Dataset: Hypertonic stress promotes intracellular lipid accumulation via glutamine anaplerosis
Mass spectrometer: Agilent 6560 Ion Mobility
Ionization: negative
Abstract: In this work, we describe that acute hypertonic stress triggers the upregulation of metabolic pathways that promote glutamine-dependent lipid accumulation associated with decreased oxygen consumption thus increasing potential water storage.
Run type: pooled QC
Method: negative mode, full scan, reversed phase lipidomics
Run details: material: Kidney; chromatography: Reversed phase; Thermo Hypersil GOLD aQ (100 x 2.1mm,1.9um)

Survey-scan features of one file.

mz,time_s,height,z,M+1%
757.0446,900,1.1e4,-,-
335.0049,900,1.1e4,-,-
1144.9278,900,1.0e4,-,-
841.0511,900,1.0e4,-,-
231.0034,900,1.0e4,-,-
327.0045,900,9.5e3,-,-
887.0562,900,9.5e3,-,-
951.0614,900,8.7e3,-,-
931.0599,900,8.7e3,-,-
875.0550,900,8.6e3,-,-
895.0566,900,8.4e3,-,-
955.0611,900,7.7e3,-,-
936.6676,901,2.3e4,1,56
239.0592,901,2.2e4,-,-
165.0402,901,2.0e4,-,-
313.0782,901,1.7e4,-,-
230.9874,901,1.3e4,-,-
387.0157,901,1.2e4,-,-
204.9906,901,1.2e4,-,-
467.0160,901,1.2e4,-,-
304.9980,901,1.1e4,-,-
263.0042,901,1.1e4,-,-
793.0474,901,1.1e4,-,-
371.0110,901,1.0e4,-,-
347.0059,901,1.0e4,-,-
311.1693,901,9.5e3,-,-
297.0036,901,9.5e3,-,-
425.0135,901,9.4e3,-,-
266.9876,901,9.2e3,-,-
947.0613,901,8.9e3,-,-
279.0041,901,8.7e3,-,-
915.0571,901,8.5e3,-,-
805.5834,902,2.2e4,-,-
489.0189,902,1.2e4,-,-
285.0010,902,1.2e4,-,-
439.0140,902,1.2e4,-,-
631.0297,902,1.1e4,-,-
471.0167,902,1.1e4,-,-
535.0231,902,1.0e4,-,-
336.9988,902,1.0e4,-,-
224.9988,902,1.0e4,-,-
377.0102,902,9.9e3,-,-
295.0015,902,9.5e3,-,-
216.9913,902,8.3e3,-,-
162.9821,902,8.2e3,-,-
273.0137,902,8.1e3,-,-
495.0198,903,1.3e4,-,-
274.9981,903,1.1e4,-,-
329.0042,903,1.0e4,-,-
935.0596,903,8.7e3,-,-
897.0565,903,8.7e3,-,-
180.9905,903,8.3e3,-,-
365.0119,904,1.0e4,-,-
975.0639,904,8.5e3,-,-
666.6060,904,8.1e3,-,-
808.6118,905,1.6e4,1,76
467.0195,905,1.1e4,-,-
292.9972,905,8.3e3,-,-
770.6063,906,2.4e4,-,-
247.0001,906,1.1e4,-,-
315.0066,906,9.7e3,-,-
407.0085,906,8.5e3,-,-
1618.2718,907,2.4e4,1,97
1566.2367,907,2.1e4,1,96
676.6252,908,2.1e4,1,70
836.6232,908,1.3e4,-,-
609.5574,908,8.2e3,-,-
624.5926,909,1.7e4,-,-
889.8280,909,1.3e4,-,-
649.6153,909,8.4e3,-,-
1634.2892,910,2.4e4,1,70
1660.2911,910,1.5e4,1,99
890.8190,910,8.5e3,-,-
692.6948,910,7.9e3,-,-
928.6272,912,2.2e4,1,56
874.6686,912,2.2e4,1,58
954.6377,912,1.2e4,1,60
975.8568,912,7.8e3,-,-
1579.2670,913,1.2e4,1,84
691.6596,913,1.1e4,-,-
993.6492,913,8.0e3,-,-
823.6346,913,7.7e3,-,-
1647.3192,914,2.3e4,1,96
728.6405,914,1.8e4,1,52
812.6171,914,1.6e4,1,57
771.6368,915,2.2e4,1,52
744.5567,915,8.6e3,-,-
961.8572,915,7.9e3,-,-
786.6046,916,1.3e4,-,-
875.6797,916,1.1e4,-,-
773.7378,917,1.6e4,1,58
535.5454,917,1.3e4,-,-
917.8217,917,9.3e3,-,-
963.8557,917,8.7e3,-,-
1595.2783,918,1.5e4,1,123
817.7668,918,1.1e4,-,-
1556.2330,918,8.3e3,1,94
731.5792,918,8.1e3,-,-
1164.7528,919,1.9e4,1,41
850.6012,919,1.9e4,1,53
1530.2159,919,1.0e4,1,93
682.5914,921,1.7e4,-,-
1404.2078,921,1.7e4,1,99
1505.2931,921,1.1e4,1,86
709.6104,922,1.9e4,1,54
861.7899,922,1.6e4,1,58
1479.2769,922,1.6e4,1,91
1189.7649,922,1.1e4,1,76
129.0189,922,9.7e3,-,-
945.8506,922,8.1e3,-,-
810.6350,923,2.2e4,1,54
718.6346,923,2.0e4,1,68
656.5753,923,1.7e4,-,-
264.9926,923,1.0e4,-,-
1598.2868,923,7.8e3,-,-
1406.2201,924,1.6e4,1,76
1380.2033,924,1.3e4,-,-
173.0452,924,1.1e4,-,-
239.0594,925,2.2e4,-,-
1572.2756,925,2.0e4,1,55
165.0393,925,1.5e4,-,-
1546.2609,925,1.3e4,-,-
313.0783,925,1.2e4,-,-
935.8256,925,8.3e3,-,-
869.6693,926,2.1e4,-,-
273.0137,926,1.1e4,-,-
593.5834,926,9.2e3,-,-
326.9988,926,9.0e3,-,-
329.1602,926,8.0e3,-,-
852.6129,927,1.6e4,1,56
215.0924,927,8.1e3,-,-
789.7633,929,2.2e4,1,57
715.6966,929,1.5e4,-,-
774.5613,929,8.6e3,-,-
271.1908,929,8.3e3,-,-
315.0093,930,1.0e4,-,-
270.9984,930,8.9e3,-,-
744.5552,930,8.2e3,-,-
286.9958,931,1.4e4,-,-
703.6941,931,1.2e4,-,-
607.6007,931,9.9e3,-,-
947.8517,931,8.3e3,-,-
882.7023,932,1.3e4,-,-
735.7101,932,8.8e3,-,-
1003.0640,932,8.7e3,-,-
336.9988,933,1.2e4,-,-
1035.0683,933,8.0e3,-,-
868.6077,934,2.3e4,1,59
549.5597,934,1.3e4,-,-
849.7836,934,1.2e4,-,-
894.6233,934,1.1e4,-,-
186.9996,934,9.0e3,-,-
805.7602,935,2.4e4,1,58
669.6224,935,2.0e4,-,-
481.0132,935,1.3e4,-,-
479.0217,935,1.3e4,-,-
304.9977,935,1.2e4,-,-
303.0027,935,1.1e4,-,-
162.9829,935,9.7e3,-,-
621.5836,935,9.7e3,-,-
244.9920,936,1.4e4,-,-
873.6771,936,1.2e4,-,-
797.6124,936,1.0e4,-,-
243.1598,936,8.2e3,-,-
819.7756,937,2.2e4,1,64
719.7140,937,2.0e4,-,-
481.0082,937,1.4e4,-,-
296.9984,937,1.2e4,-,-
796.6221,937,1.2e4,-,-
1002.7520,937,9.7e3,-,-
271.1909,937,8.5e3,-,-
1089.0628,937,8.0e3,-,-
1047.0630,937,8.0e3,-,-
489.0196,938,1.3e4,-,-
254.9940,938,1.1e4,-,-
976.7360,938,1.0e4,3,95
1023.0663,938,8.2e3,-,-
706.6365,939,2.0e4,-,-
273.0151,939,1.1e4,-,-
337.0272,939,1.0e4,-,-
255.0043,939,9.9e3,-,-
1011.7598,939,9.5e3,-,-
817.5931,940,1.2e4,-,-
272.9966,940,1.2e4,-,-
707.6487,940,1.2e4,-,-
1019.0670,940,8.0e3,-,-
477.0197,941,1.4e4,-,-
387.0144,941,1.3e4,-,-
242.9874,941,1.3e4,-,-
457.0158,941,1.2e4,-,-
243.0042,941,1.0e4,-,-
798.6326,941,9.3e3,-,-
731.7262,942,1.7e4,-,-
252.9910,942,1.2e4,-,-
234.9992,942,9.2e3,-,-
1029.0659,942,9.0e3,-,-
901.6683,943,1.3e4,-,-
214.9953,943,9.3e3,-,-
997.0638,943,9.1e3,-,-
212.9986,943,9.0e3,-,-
